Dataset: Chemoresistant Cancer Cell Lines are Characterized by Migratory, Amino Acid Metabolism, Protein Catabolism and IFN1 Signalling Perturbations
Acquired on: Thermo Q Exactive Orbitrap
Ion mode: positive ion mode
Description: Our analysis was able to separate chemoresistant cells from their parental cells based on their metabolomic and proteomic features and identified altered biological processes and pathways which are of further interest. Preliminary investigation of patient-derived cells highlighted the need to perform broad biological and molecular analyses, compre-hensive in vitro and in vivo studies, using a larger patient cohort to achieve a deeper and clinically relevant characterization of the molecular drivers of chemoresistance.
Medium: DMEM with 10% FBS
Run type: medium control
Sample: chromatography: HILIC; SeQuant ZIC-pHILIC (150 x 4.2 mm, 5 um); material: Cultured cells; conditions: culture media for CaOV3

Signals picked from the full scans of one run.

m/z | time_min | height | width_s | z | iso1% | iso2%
147.9835 | 18.25 | 6.8e6 | 285 | - | - | -
144.9868 | 18.28 | 4.5e6 | 83 | - | - | -
192.8876 | 18.28 | 4.5e6 | 256 | - | - | -
215.0162 | 18.67 | 2.6e7 | 5 | 1 | 9 | 2
210.0608 | 18.71 | 3.1e7 | 12 | 1 | 7 | 2
453.3434 | 18.88 | 4.4e7 | 323 | - | - | -
679.5106 | 18.88 | 1.1e7 | 299 | - | - | -
236.9170 | 18.88 | 3.7e6 | 237 | - | - | -
215.0162 | 19.00 | 9.7e6 | 9 | 1 | 7 | -
156.0768 | 19.09 | 5.7e6 | 59 | - | - | -
680.5138 | 19.23 | 4.6e6 | 292 | - | - | -
454.3466 | 19.37 | 1.2e7 | 323 | - | - | -
373.2330 | 19.44 | 1.1e7 | 369 | - | - | -
470.3700 | 19.44 | 9.2e6 | 316 | - | - | -
340.2592 | 19.66 | 9.3e7 | 331 | 2 | 43 | -
144.9867 | 19.66 | 3.8e6 | 15 | - | - | -
121.9663 | 20.07 | 5.7e6 | 328 | - | - | -
175.1442 | 20.44 | 6.4e6 | 14 | - | - | -
203.1503 | 20.61 | 1.7e7 | 18 | 1 | 9 | -
189.1598 | 20.78 | 2.3e7 | 12 | 1 | 9 | 1
133.0972 | 21.16 | 1.2e8 | 14 | 1 | 6 | -
116.0707 | 21.16 | 5.7e7 | 14 | 1 | 5 | -
115.0867 | 21.16 | 1.4e7 | 14 | - | - | -
161.1285 | 21.38 | 3.5e6 | 12 | 1 | 8 | -
358.2003 | 21.87 | 3.8e6 | 16 | 1 | 15 | 6
147.1128 | 21.88 | 1.1e8 | 15 | 1 | 7 | -
130.0863 | 21.88 | 2.3e7 | 15 | 1 | 6 | 1
175.1445 | 23.08 | 4.3e6 | 6 | - | - | -
175.0984 | 23.08 | 3.4e6 | 7 | - | - | -
175.1189 | 23.11 | 7.5e8 | 25 | 1 | 6 | -
219.1087 | 23.11 | 1.3e7 | 22 | 1 | 8 | -
176.1158 | 23.11 | 7.7e6 | 26 | - | - | -
158.0925 | 23.11 | 4.8e6 | 25 | 1 | 9 | -
349.2303 | 23.14 | 7.2e6 | 19 | 1 | 15 | -
386.2065 | 23.17 | 6.9e6 | 30 | - | - | -
185.1272 | 23.17 | 5.7e6 | 25 | - | - | -
175.1348 | 23.17 | 5.5e6 | 25 | - | - | -
175.1065 | 23.21 | 4.3e6 | 25 | - | - | -
413.7781 | 27.01 | 7.4e6 | 8 | - | - | -
326.8437 | 27.01 | 7.1e6 | 27 | 1 | 6 | 14
415.7763 | 27.01 | 4.4e6 | 8 | 1 | 9 | 29
411.7800 | 27.01 | 3.6e6 | 8 | 1 | 7 | -
130.9666 | 27.03 | 1.5e7 | 9 | 1 | 4 | 48
212.0950 | 27.06 | 1.4e8 | 184 | 1 | 8 | 5
308.0909 | 27.12 | 7.8e6 | 15 | 1 | 13 | -
288.2531 | 27.17 | 1.1e7 | 27 | - | - | -
279.1589 | 27.17 | 4.6e6 | 18 | 1 | 15 | -
276.1956 | 27.18 | 9.7e6 | 27 | 1 | 21 | -
340.2592 | 27.30 | 2.9e8 | 45 | 2 | 43 | -
498.4013 | 27.36 | 5.3e6 | 33 | 1 | 35 | -
383.2173 | 27.38 | 4.0e6 | 39 | 1 | 23 | -
454.3466 | 27.39 | 1.4e8 | 37 | 1 | 16 | -
470.3700 | 27.41 | 1.9e8 | 36 | - | - | -
228.1789 | 27.41 | 3.5e7 | 40 | - | - | -
272.2331 | 27.44 | 4.2e6 | 41 | - | - | -
227.1753 | 27.48 | 2.7e8 | 40 | - | - | -
472.3761 | 27.48 | 9.1e6 | 35 | - | - | -
698.5434 | 27.50 | 6.0e6 | 34 | - | - | -
400.2443 | 27.50 | 4.6e6 | 40 | - | - | -
682.5198 | 27.50 | 3.8e6 | 36 | - | - | -
453.3434 | 27.51 | 5.0e8 | 37 | - | - | -
696.5373 | 27.54 | 5.7e7 | 35 | 1 | 43 | -
679.5105 | 27.56 | 2.1e8 | 36 | 1 | 42 | 10
471.3732 | 27.56 | 5.5e7 | 35 | - | - | -
701.4924 | 27.56 | 6.8e6 | 28 | 1 | 42 | 15
453.8451 | 27.57 | 1.0e7 | 42 | - | - | -
475.3257 | 27.68 | 4.3e6 | 33 | - | - | -
144.9663 | 28.38 | 4.4e6 | 13 | - | - | -
145.0048 | 28.51 | 7.3e6 | 10 | - | - | -
144.9582 | 28.52 | 5.0e6 | 5 | - | - | -
145.0015 | 28.61 | 5.5e6 | 12 | - | - | -
144.9585 | 28.63 | 3.5e6 | 6 | - | - | -
144.9353 | 28.67 | 5.0e6 | 54 | - | - | -
144.9627 | 28.70 | 1.1e7 | 7 | - | - | -
145.0045 | 28.70 | 1.0e7 | 5 | - | - | -
146.9601 | 28.70 | 4.9e6 | 18 | - | - | -
147.0031 | 28.70 | 4.2e6 | 5 | - | - | -
146.9960 | 28.76 | 4.6e6 | 20 | - | - | -
144.9821 | 28.78 | 1.8e9 | 110 | 1 | 4 | 45
103.9554 | 28.78 | 8.5e7 | 107 | - | - | -
105.9536 | 28.78 | 4.3e7 | 95 | - | - | -
145.9791 | 28.78 | 1.3e7 | 91 | - | - | -
123.9644 | 28.81 | 7.4e6 | 67 | - | - | -
144.9732 | 28.81 | 6.3e6 | 13 | - | - | -
332.1216 | 28.81 | 3.9e6 | 59 | - | - | -
121.9662 | 28.83 | 1.6e7 | 83 | - | - | -
224.9142 | 28.83 | 4.5e6 | 57 | - | - | -
147.9834 | 28.89 | 3.3e7 | 117 | - | - | -
144.9386 | 28.89 | 4.2e6 | 20 | - | - | -
144.9869 | 28.90 | 2.6e7 | 87 | - | - | -
144.9659 | 28.90 | 6.3e6 | 5 | - | - | -
330.1234 | 28.92 | 7.9e6 | 86 | - | - | -
226.9126 | 28.93 | 4.2e6 | 45 | - | - | -
145.0012 | 28.96 | 1.3e7 | 14 | - | - | -
147.9773 | 28.96 | 6.4e6 | 83 | - | - | -
146.9996 | 28.96 | 5.8e6 | 17 | - | - | -
144.9663 | 28.98 | 6.5e6 | 10 | - | - | -
475.3256 | 28.99 | 4.4e6 | 68 | - | - | -
145.0076 | 29.01 | 3.7e6 | 8 | - | - | -
145.0295 | 29.05 | 4.6e6 | 70 | - | - | -
144.9911 | 29.11 | 1.9e7 | 91 | - | - | -
146.9895 | 29.11 | 9.0e6 | 78 | - | - | -
144.9622 | 29.11 | 6.7e6 | 7 | - | - | -
146.9922 | 29.11 | 6.1e6 | 99 | - | - | -
145.0258 | 29.11 | 4.5e6 | 14 | - | - | -
144.9602 | 29.13 | 1.2e7 | 10 | - | - | -
145.0056 | 29.13 | 6.6e6 | 10 | - | - | -
244.8784 | 29.16 | 4.9e6 | 142 | - | - | -
242.8803 | 29.18 | 4.1e6 | 110 | - | - | -
144.9616 | 29.30 | 1.0e7 | 9 | - | - | -
146.9600 | 29.30 | 4.5e6 | 13 | - | - | -
147.0032 | 29.30 | 3.7e6 | 5 | - | - | -
145.0067 | 29.37 | 5.8e6 | 6 | - | - | -
146.9999 | 29.43 | 4.3e6 | 13 | - | - | -
145.0017 | 29.46 | 9.3e6 | 15 | - | - | -
144.9664 | 29.51 | 5.8e6 | 13 | - | - | -
145.0039 | 29.69 | 8.1e6 | 15 | - | - | -
144.9628 | 29.69 | 7.3e6 | 13 | - | - | -
147.0024 | 29.69 | 3.9e6 | 17 | - | - | -
144.9628 | 29.89 | 4.7e6 | 7 | - | - | -
145.0047 | 29.90 | 5.7e6 | 5 | - | - | -
144.9629 | 30.00 | 6.5e6 | 8 | - | - | -
144.9976 | 30.01 | 5.4e6 | 17 | - | - | -
145.0013 | 30.09 | 5.1e6 | 14 | - | - | -
145.0047 | 30.22 | 3.9e6 | 13 | - | - | -
145.0008 | 30.28 | 4.5e6 | 9 | - | - | -
146.9896 | 30.50 | 4.8e6 | 57 | - | - | -
144.9614 | 30.77 | 5.0e6 | 21 | - | - | -
145.0042 | 30.77 | 4.2e6 | 10 | - | - | -
145.0010 | 31.24 | 4.1e6 | 17 | - | - | -
145.0012 | 31.83 | 4.2e6 | 5 | - | - | -
